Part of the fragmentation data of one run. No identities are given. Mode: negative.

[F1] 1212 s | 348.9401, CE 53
  peak(53.650, 47)
  peak(73.490, 53)
  peak(81.414, 55)
  peak(91.975, 100)
  peak(298.256, 62)

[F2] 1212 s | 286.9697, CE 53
  peak(56.205, 49)
  peak(91.973, 100)
  peak(101.950, 54)
  peak(106.593, 64)
  peak(203.190, 77)

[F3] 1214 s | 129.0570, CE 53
  peak(84.944, 100)
  peak(91.974, 45)
  peak(102.099, 48)
  peak(118.109, 47)
  peak(129.058, 80)

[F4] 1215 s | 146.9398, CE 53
  peak(57.898, 5)
  peak(61.988, 100)
  peak(62.066, 5)
  peak(79.898, 5)
  peak(89.025, 7)
  peak(90.972, 14)
  peak(98.856, 5)
  peak(102.950, 6)
  peak(118.968, 27)
  peak(122.063, 6)

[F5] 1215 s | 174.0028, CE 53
  peak(50.770, 5)
  peak(51.049, 5)
  peak(54.474, 5)
  peak(56.853, 5)
  peak(61.988, 100)
  peak(63.649, 6)
  peak(69.786, 6)

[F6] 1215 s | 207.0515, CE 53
  peak(78.902, 66)
  peak(91.975, 100)
  peak(104.954, 67)
  peak(109.913, 85)

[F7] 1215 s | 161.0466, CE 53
  peak(59.014, 57)
  peak(73.030, 100)
  peak(99.994, 51)
  peak(128.157, 54)
  peak(147.876, 55)
  peak(147.993, 54)

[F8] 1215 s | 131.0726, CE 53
  peak(84.033, 45)
  peak(85.067, 100)
  peak(112.011, 48)
  peak(131.073, 67)

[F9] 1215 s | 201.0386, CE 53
  peak(62.191, 24)
  peak(62.544, 26)
  peak(74.562, 27)
  peak(89.025, 100)
  peak(99.144, 25)
  peak(179.569, 27)

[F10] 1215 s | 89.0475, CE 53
  peak(71.014, 100)
  peak(87.009, 66)

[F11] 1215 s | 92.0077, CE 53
  peak(51.515, 100)
  peak(51.846, 88)
  peak(56.789, 94)
  peak(71.860, 96)
  peak(76.018, 100)

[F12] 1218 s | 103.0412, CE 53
  peak(57.034, 43)
  peak(59.014, 100)
  peak(70.052, 31)
  peak(73.030, 89)
  peak(103.041, 38)

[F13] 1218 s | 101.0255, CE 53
  peak(52.137, 54)
  peak(59.014, 64)
  peak(64.193, 61)
  peak(67.812, 57)
  peak(71.171, 71)
  peak(73.030, 75)
  peak(77.376, 62)
  peak(89.791, 60)
  peak(101.025, 100)

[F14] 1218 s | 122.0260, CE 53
  peak(56.860, 41)
  peak(64.318, 46)
  peak(66.300, 46)
  peak(69.615, 51)
  peak(72.452, 51)
  peak(94.031, 68)
  peak(103.980, 48)
  peak(118.327, 55)
  peak(122.026, 100)

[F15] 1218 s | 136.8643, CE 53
  peak(65.040, 24)
  peak(91.972, 28)
  peak(93.035, 100)
  peak(99.137, 32)
  peak(136.864, 58)

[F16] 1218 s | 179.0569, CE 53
  peak(57.927, 79)
  peak(70.070, 83)
  peak(75.083, 76)
  peak(78.975, 65)
  peak(91.976, 94)
  peak(122.960, 100)
  peak(150.956, 87)

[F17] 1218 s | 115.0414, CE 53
  peak(56.477, 87)
  peak(58.359, 99)
  peak(88.109, 100)
  peak(112.380, 98)

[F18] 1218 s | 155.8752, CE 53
  peak(57.975, 100)
  peak(122.109, 34)
  peak(127.907, 38)
  peak(155.875, 34)

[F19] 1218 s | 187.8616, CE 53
  peak(51.547, 62)
  peak(56.637, 81)
  peak(67.298, 71)
  peak(70.776, 80)
  peak(75.416, 100)
  peak(103.665, 74)
  peak(160.320, 82)
  peak(175.175, 80)

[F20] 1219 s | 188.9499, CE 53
  peak(52.773, 58)
  peak(60.675, 62)
  peak(63.929, 62)
  peak(66.007, 66)
  peak(78.525, 82)
  peak(103.474, 72)
  peak(107.166, 86)
  peak(121.507, 70)
  peak(147.234, 70)
  peak(160.978, 100)
  peak(168.237, 74)

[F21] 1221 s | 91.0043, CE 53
  peak(57.946, 100)
  peak(73.582, 94)

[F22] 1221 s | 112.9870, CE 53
  peak(50.086, 11)
  peak(51.540, 11)
  peak(64.801, 13)
  peak(65.584, 17)
  peak(67.676, 13)
  peak(68.996, 100)
  peak(86.148, 13)

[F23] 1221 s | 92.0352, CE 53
  peak(61.521, 8)
  peak(61.605, 7)
  peak(92.035, 100)

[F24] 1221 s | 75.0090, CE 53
  peak(62.867, 9)
  peak(63.920, 8)
  peak(67.643, 9)
  peak(68.734, 11)
  peak(75.009, 100)

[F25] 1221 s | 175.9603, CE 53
  peak(54.787, 79)
  peak(56.510, 73)
  peak(66.778, 85)
  peak(75.183, 93)
  peak(91.973, 100)
  peak(112.488, 89)
  peak(153.429, 93)

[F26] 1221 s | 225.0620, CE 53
  peak(61.467, 88)
  peak(61.830, 70)
  peak(67.789, 88)
  peak(71.839, 77)
  peak(144.400, 90)
  peak(191.658, 100)
  peak(199.842, 93)

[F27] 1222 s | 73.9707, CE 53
  peak(53.464, 100)

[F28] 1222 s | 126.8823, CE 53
  peak(82.947, 100)
  peak(107.908, 30)
  peak(110.207, 27)
  peak(125.326, 23)
  peak(126.882, 26)

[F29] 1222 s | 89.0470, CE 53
  peak(71.014, 100)
  peak(72.993, 24)
  peak(87.009, 52)

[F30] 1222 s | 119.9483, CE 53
  peak(52.070, 16)
  peak(59.067, 15)
  peak(61.988, 100)
  peak(85.429, 15)

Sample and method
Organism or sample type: Rattus norvegicus
Acquired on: Thermo Q Exactive Orbitrap
Health: control (group housed)
Time: 3 weeks treatment
Material: serum
Treatment: fluoxetine
Dose: 15 mg/kg/day
This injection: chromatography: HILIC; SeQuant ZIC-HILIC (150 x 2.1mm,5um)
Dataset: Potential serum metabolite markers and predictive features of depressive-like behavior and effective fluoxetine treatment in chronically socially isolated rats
